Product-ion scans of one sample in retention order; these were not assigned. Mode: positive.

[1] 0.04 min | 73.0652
73.065 / 1000; 55.055 / 646; 56.050 / 143; 53.400 / 101; 62.809 / 98; 53.052 / 86; 61.932 / 84; 50.637 / 79; 55.147 / 77

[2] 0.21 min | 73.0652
73.065 / 1000; 55.055 / 520; 56.050 / 133; 52.963 / 62; 54.270 / 59; 60.790 / 57; 53.415 / 56

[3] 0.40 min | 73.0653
73.065 / 1000; 55.055 / 992; 56.050 / 83; 50.225 / 79; 55.397 / 76; 53.039 / 73; 50.249 / 72; 53.063 / 71; 60.016 / 70; 54.072 / 70

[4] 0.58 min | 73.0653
73.065 / 1000; 55.055 / 489; 56.050 / 282; 64.127 / 63; 59.843 / 53

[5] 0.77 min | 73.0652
73.065 / 1000; 55.055 / 637; 56.050 / 270; 54.074 / 52; 51.492 / 46

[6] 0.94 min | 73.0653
73.065 / 1000; 55.055 / 548; 57.500 / 129; 67.386 / 116; 53.415 / 111; 57.773 / 105

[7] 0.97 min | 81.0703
81.070 / 1000; 79.055 / 684; 53.039 / 63; 64.065 / 42

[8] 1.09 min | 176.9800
149.023 / 1000; 130.979 / 143; 132.994 / 124; 148.990 / 73; 90.948 / 62; 150.026 / 49; 113.964 / 43; 158.974 / 36; 151.005 / 32; 72.938 / 32

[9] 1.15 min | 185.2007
145.034 / 1000; 163.045 / 344; 185.201 / 288; 84.960 / 179; 117.040 / 88; 127.024 / 61; 117.980 / 60; 99.969 / 53; 135.050 / 46; 125.986 / 39

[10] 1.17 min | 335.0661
231.019 / 1000; 249.030 / 535; 261.066 / 324; 232.021 / 184; 190.988 / 112; 250.031 / 100; 213.009 / 77; 262.068 / 67; 289.065 / 58; 243.056 / 49

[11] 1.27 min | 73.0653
56.965 / 1000; 73.065 / 557; 55.055 / 554; 58.066 / 344; 50.990 / 111; 50.637 / 97

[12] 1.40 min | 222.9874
149.023 / 1000; 134.027 / 385; 88.022 / 146; 177.054 / 120; 150.027 / 43; 222.989 / 35

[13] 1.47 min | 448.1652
106.050 / 1000; 60.045 / 503; 88.040 / 132; 107.054 / 24

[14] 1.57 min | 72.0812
72.081 / 1000; 55.055 / 726; 57.058 / 297; 56.050 / 118; 53.039 / 26; 60.262 / 22; 50.251 / 20

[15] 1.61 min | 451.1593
184.063 / 1000; 136.061 / 328; 104.107 / 130; 268.103 / 117; 185.067 / 34; 222.020 / 26

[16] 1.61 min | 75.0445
57.034 / 1000; 75.045 / 215; 56.965 / 93; 57.915 / 47; 53.417 / 42; 60.215 / 41; 53.762 / 39; 54.193 / 38

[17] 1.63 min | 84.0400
56.050 / 1000; 67.055 / 146; 57.034 / 49

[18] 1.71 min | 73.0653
55.055 / 1000; 73.065 / 988; 56.050 / 331; 51.495 / 127

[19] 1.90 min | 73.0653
73.065 / 1000; 55.055 / 605; 56.050 / 170; 55.175 / 79; 60.770 / 76; 51.489 / 66; 60.462 / 64

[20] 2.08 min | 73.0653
73.065 / 1000; 55.055 / 741; 56.050 / 317; 55.082 / 77; 55.285 / 77; 59.423 / 75; 60.261 / 72

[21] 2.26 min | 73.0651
73.065 / 1000; 55.055 / 607; 56.050 / 318; 55.687 / 62; 66.293 / 56; 66.493 / 55; 53.417 / 55; 51.655 / 53; 68.277 / 50

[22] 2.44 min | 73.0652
73.065 / 1000; 55.055 / 773; 56.050 / 289; 56.965 / 91; 50.101 / 56; 56.380 / 54; 53.003 / 50; 69.697 / 48; 52.450 / 47

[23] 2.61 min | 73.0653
73.065 / 1000; 55.055 / 889; 56.050 / 163; 60.264 / 84; 64.148 / 74

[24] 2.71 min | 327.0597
98.984 / 1000; 127.015 / 451; 201.052 / 105; 228.956 / 45; 228.978 / 34

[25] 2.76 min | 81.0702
81.070 / 1000; 79.055 / 731; 53.039 / 118; 78.907 / 50

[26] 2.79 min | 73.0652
73.065 / 1000; 55.055 / 759; 56.050 / 172

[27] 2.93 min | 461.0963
281.107 / 1000; 353.090 / 330; 309.101 / 280; 359.029 / 277; 354.094 / 84; 73.047 / 83; 282.112 / 81; 179.931 / 77; 167.976 / 68; 142.125 / 64

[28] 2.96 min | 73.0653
73.065 / 1000; 55.055 / 875; 56.050 / 314; 54.770 / 62; 63.398 / 59; 53.039 / 58; 66.030 / 58; 53.672 / 57; 51.497 / 49

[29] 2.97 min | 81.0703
81.070 / 1000; 79.055 / 627; 53.039 / 95; 51.916 / 27

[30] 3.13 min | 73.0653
73.065 / 1000; 55.055 / 714; 66.478 / 100; 69.346 / 97; 58.980 / 92

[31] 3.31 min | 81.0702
81.070 / 1000; 79.055 / 712; 53.039 / 73; 57.980 / 37

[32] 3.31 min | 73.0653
55.055 / 1000; 73.065 / 937; 56.050 / 283; 53.039 / 67; 71.233 / 60; 54.638 / 59

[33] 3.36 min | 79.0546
56.965 / 1000; 63.998 / 806; 79.055 / 503; 61.011 / 185; 61.029 / 129; 56.363 / 110; 53.435 / 87

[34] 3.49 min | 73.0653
73.065 / 1000; 55.055 / 932; 56.050 / 287; 56.966 / 57; 70.320 / 56; 67.092 / 51

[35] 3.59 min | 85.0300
85.029 / 1000; 56.966 / 443; 57.034 / 75; 67.017 / 75; 67.055 / 56

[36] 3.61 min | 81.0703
81.070 / 1000; 79.055 / 695; 53.039 / 50; 56.965 / 41; 72.917 / 39

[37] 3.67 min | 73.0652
73.065 / 1000; 55.055 / 890; 56.050 / 178; 53.039 / 56; 65.166 / 41; 50.636 / 40

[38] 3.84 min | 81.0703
81.070 / 1000; 79.055 / 761; 53.039 / 48

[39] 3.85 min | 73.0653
55.055 / 1000; 73.065 / 796; 56.050 / 112; 56.965 / 68; 50.515 / 46; 54.173 / 42; 52.818 / 39

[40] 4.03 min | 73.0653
55.055 / 1000; 73.065 / 927; 71.492 / 84; 56.050 / 76; 53.039 / 71; 65.530 / 70; 54.902 / 69

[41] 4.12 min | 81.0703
81.070 / 1000; 79.055 / 631; 53.039 / 65

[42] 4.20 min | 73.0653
73.065 / 1000; 55.055 / 915; 56.050 / 125; 51.967 / 49; 65.728 / 44; 52.447 / 43; 53.288 / 42

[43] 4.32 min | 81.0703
81.070 / 1000; 79.055 / 703; 53.039 / 49

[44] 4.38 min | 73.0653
55.055 / 1000; 73.065 / 787; 56.965 / 63; 66.175 / 50; 56.050 / 49; 62.670 / 41; 56.653 / 39

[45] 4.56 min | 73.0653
55.055 / 1000; 73.065 / 903; 56.050 / 104; 56.239 / 42; 67.280 / 42; 60.262 / 40; 51.494 / 38; 59.339 / 37; 53.647 / 36

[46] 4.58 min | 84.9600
56.966 / 1000; 84.960 / 364; 67.017 / 134; 57.034 / 105; 67.055 / 90

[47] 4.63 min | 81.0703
81.070 / 1000; 79.055 / 820; 53.039 / 73; 56.965 / 61

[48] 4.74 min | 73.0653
73.065 / 1000; 55.055 / 970; 56.050 / 209; 56.966 / 68; 53.039 / 51; 60.261 / 48; 55.487 / 47; 56.269 / 42

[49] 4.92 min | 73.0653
55.055 / 1000; 73.065 / 975; 56.050 / 136; 53.039 / 53; 55.848 / 49

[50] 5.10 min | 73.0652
55.055 / 1000; 73.065 / 750; 56.050 / 114; 56.965 / 58; 67.464 / 50

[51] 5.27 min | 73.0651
73.065 / 1000; 55.055 / 867; 56.050 / 85; 53.039 / 64; 56.965 / 63; 70.640 / 35; 69.445 / 34

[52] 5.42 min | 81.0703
81.070 / 1000; 79.055 / 658; 53.039 / 71

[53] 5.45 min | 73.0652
55.055 / 1000; 73.065 / 901; 56.050 / 82; 56.965 / 65; 58.249 / 58; 53.039 / 55; 53.161 / 52; 52.867 / 51

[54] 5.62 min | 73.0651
73.065 / 1000; 55.055 / 925; 56.050 / 224; 56.965 / 49; 67.489 / 45; 53.039 / 45; 55.697 / 38; 53.847 / 37

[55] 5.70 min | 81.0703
81.070 / 1000; 79.055 / 764; 72.918 / 56

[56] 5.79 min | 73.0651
55.055 / 1000; 73.065 / 844; 56.050 / 101; 56.965 / 71; 55.018 / 37; 54.480 / 35; 50.636 / 33

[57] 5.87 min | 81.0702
81.070 / 1000; 79.055 / 750; 53.039 / 51

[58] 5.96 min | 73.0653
55.055 / 1000; 73.065 / 993; 56.050 / 83; 53.039 / 59; 56.965 / 40; 64.106 / 39; 58.922 / 33; 55.468 / 30

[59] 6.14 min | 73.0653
73.065 / 1000; 55.055 / 975; 56.050 / 111; 53.039 / 73; 56.965 / 46; 64.202 / 36; 63.214 / 35; 59.213 / 32; 53.921 / 31

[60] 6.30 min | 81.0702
81.070 / 1000; 79.055 / 795; 53.039 / 61

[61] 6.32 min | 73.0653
73.065 / 1000; 55.055 / 945; 56.050 / 71; 56.965 / 54; 53.039 / 48; 57.378 / 45; 71.442 / 42; 56.960 / 40; 56.845 / 38

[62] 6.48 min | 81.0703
81.070 / 1000; 79.055 / 687

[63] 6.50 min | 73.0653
55.055 / 1000; 73.065 / 979; 56.050 / 100; 53.039 / 63; 56.058 / 60; 54.525 / 59

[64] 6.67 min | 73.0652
73.065 / 1000; 55.055 / 908; 56.050 / 128; 57.828 / 67; 50.637 / 59; 60.295 / 56; 56.867 / 54

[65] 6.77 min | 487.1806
397.138 / 1000; 329.147 / 398; 283.144 / 321; 442.163 / 227; 396.155 / 136; 398.141 / 106; 312.122 / 89; 323.139 / 83; 463.431 / 69; 113.932 / 66

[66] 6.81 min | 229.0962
229.097 / 1000; 113.964 / 88; 161.134 / 78; 55.055 / 74; 108.045 / 70; 144.857 / 63; 101.060 / 63; 81.070 / 59

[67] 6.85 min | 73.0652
55.055 / 1000; 73.065 / 910; 56.050 / 117; 53.039 / 77; 53.418 / 54; 69.307 / 51; 54.041 / 51; 65.804 / 49; 57.211 / 46; 55.468 / 43

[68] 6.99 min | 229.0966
229.097 / 1000; 113.964 / 102; 105.034 / 45; 55.055 / 42; 151.039 / 41; 148.807 / 30; 83.086 / 28; 144.081 / 26; 144.994 / 26; 69.070 / 25

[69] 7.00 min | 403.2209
269.128 / 1000; 251.117 / 468; 270.131 / 150; 130.065 / 71; 252.123 / 63; 236.096 / 59; 238.087 / 43; 223.123 / 38; 292.850 / 36; 123.117 / 35

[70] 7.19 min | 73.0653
55.055 / 1000; 73.065 / 957; 56.050 / 102; 53.003 / 62; 59.750 / 61; 63.437 / 57; 56.507 / 54; 58.853 / 51; 67.447 / 51

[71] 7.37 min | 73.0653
73.065 / 1000; 55.055 / 980; 56.050 / 127; 70.068 / 119; 70.915 / 114

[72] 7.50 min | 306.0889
287.075 / 1000; 250.109 / 863; 232.057 / 598; 272.052 / 474; 259.080 / 461; 306.089 / 389; 219.049 / 348; 249.102 / 327; 288.078 / 302; 251.113 / 255

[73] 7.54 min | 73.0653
73.065 / 1000; 55.055 / 877; 56.050 / 179; 65.240 / 66

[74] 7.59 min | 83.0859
55.055 / 1000; 71.410 / 500; 58.594 / 496; 71.227 / 453

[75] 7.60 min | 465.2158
303.089 / 1000; 285.078 / 459; 250.110 / 237; 304.092 / 165; 140.071 / 115; 164.027 / 99; 272.047 / 90; 217.053 / 71; 257.083 / 70; 230.060 / 68

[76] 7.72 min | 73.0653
73.065 / 1000; 55.055 / 753; 56.050 / 169; 50.717 / 84; 69.139 / 83; 68.806 / 80; 50.086 / 67

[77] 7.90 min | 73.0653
73.065 / 1000; 55.055 / 622; 56.050 / 174; 59.949 / 57; 59.742 / 56

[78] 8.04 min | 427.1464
270.109 / 1000; 267.094 / 599; 153.063 / 589; 183.041 / 414; 313.115 / 373; 154.047 / 247; 295.105 / 233; 296.087 / 228; 427.147 / 148; 271.112 / 111

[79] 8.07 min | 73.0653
73.065 / 1000; 55.055 / 562; 56.050 / 144; 60.261 / 69

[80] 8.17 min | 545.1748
279.097 / 1000; 181.049 / 890; 215.070 / 650; 233.079 / 618; 404.279 / 494; 280.100 / 146; 293.112 / 138; 386.269 / 126; 281.077 / 107; 164.070 / 97

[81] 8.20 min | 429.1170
181.049 / 1000; 298.143 / 320; 315.170 / 218; 231.065 / 172; 249.076 / 153; 182.052 / 96; 316.116 / 83; 315.133 / 47; 299.145 / 29

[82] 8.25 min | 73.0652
73.065 / 1000; 55.055 / 349; 56.050 / 202; 59.668 / 138; 54.583 / 130; 63.801 / 124; 52.806 / 114; 58.203 / 107

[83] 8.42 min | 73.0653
73.065 / 1000; 55.055 / 270; 56.050 / 195; 53.420 / 95; 62.805 / 92; 53.481 / 82; 50.637 / 81; 64.193 / 79

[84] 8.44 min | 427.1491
314.100 / 1000; 313.117 / 509; 315.105 / 138; 199.086 / 75; 385.091 / 42; 369.060 / 40; 263.128 / 38; 367.081 / 31; 171.092 / 31; 343.081 / 25

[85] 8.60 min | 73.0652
73.065 / 1000; 55.055 / 421; 56.050 / 231; 60.505 / 79

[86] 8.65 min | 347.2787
75.027 / 1000; 304.229 / 578; 93.037 / 360; 286.219 / 358; 117.073 / 234; 305.232 / 217; 287.222 / 112; 233.071 / 105; 232.067 / 80; 76.026 / 79

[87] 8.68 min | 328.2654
75.027 / 1000; 98.984 / 532; 93.037 / 327; 117.073 / 196; 304.229 / 161; 286.219 / 85; 293.211 / 27; 298.132 / 22; 242.230 / 22; 139.111 / 21

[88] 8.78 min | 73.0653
73.065 / 1000; 55.055 / 488; 56.050 / 230; 69.205 / 171

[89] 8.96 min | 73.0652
73.065 / 1000; 56.050 / 603; 55.055 / 366

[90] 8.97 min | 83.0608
55.055 / 1000; 83.061 / 523; 56.050 / 378; 71.093 / 232; 72.917 / 209

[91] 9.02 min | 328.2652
75.027 / 1000; 98.984 / 453; 93.037 / 354; 117.073 / 201; 304.229 / 175; 286.219 / 110

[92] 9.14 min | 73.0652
73.065 / 1000; 56.050 / 230; 55.055 / 188; 68.514 / 155; 64.174 / 138; 57.034 / 127; 56.293 / 125; 65.250 / 120; 53.757 / 104

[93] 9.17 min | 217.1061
217.105 / 1000; 173.081 / 714; 155.070 / 661; 69.071 / 388; 111.044 / 368; 111.117 / 242; 83.050 / 134; 55.055 / 48; 101.060 / 47; 129.070 / 43

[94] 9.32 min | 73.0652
73.065 / 1000; 56.050 / 199; 55.055 / 110; 50.638 / 93; 53.419 / 83; 54.332 / 66

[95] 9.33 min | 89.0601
61.029 / 1000; 72.045 / 985; 72.081 / 190; 89.060 / 61; 63.015 / 58

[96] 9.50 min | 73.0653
73.065 / 1000; 62.116 / 176; 60.260 / 170; 55.914 / 164; 55.055 / 162; 66.788 / 161; 66.100 / 161; 68.817 / 155; 64.152 / 149; 57.677 / 144

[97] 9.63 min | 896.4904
434.232 / 1000; 173.132 / 739; 276.086 / 651; 266.065 / 492; 248.055 / 446; 216.065 / 357; 188.070 / 265; 234.075 / 262; 452.242 / 252; 202.049 / 241

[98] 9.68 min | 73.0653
73.065 / 1000; 55.055 / 150; 56.050 / 125; 51.234 / 91; 71.377 / 90; 56.259 / 85; 57.334 / 84; 55.280 / 81; 54.249 / 76; 55.704 / 75

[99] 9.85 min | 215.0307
215.031 / 1000; 127.112 / 57; 95.086 / 42; 196.111 / 36; 148.809 / 29; 109.101 / 28; 135.178 / 27; 55.983 / 23; 97.890 / 23; 51.050 / 20

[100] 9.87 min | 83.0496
83.049 / 1000; 55.055 / 449; 56.050 / 314; 50.080 / 176

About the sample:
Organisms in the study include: Bacteria, Fungi
Instrument: Q Exactive Plus
Setting: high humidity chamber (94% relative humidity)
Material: building material coupon swab
Project: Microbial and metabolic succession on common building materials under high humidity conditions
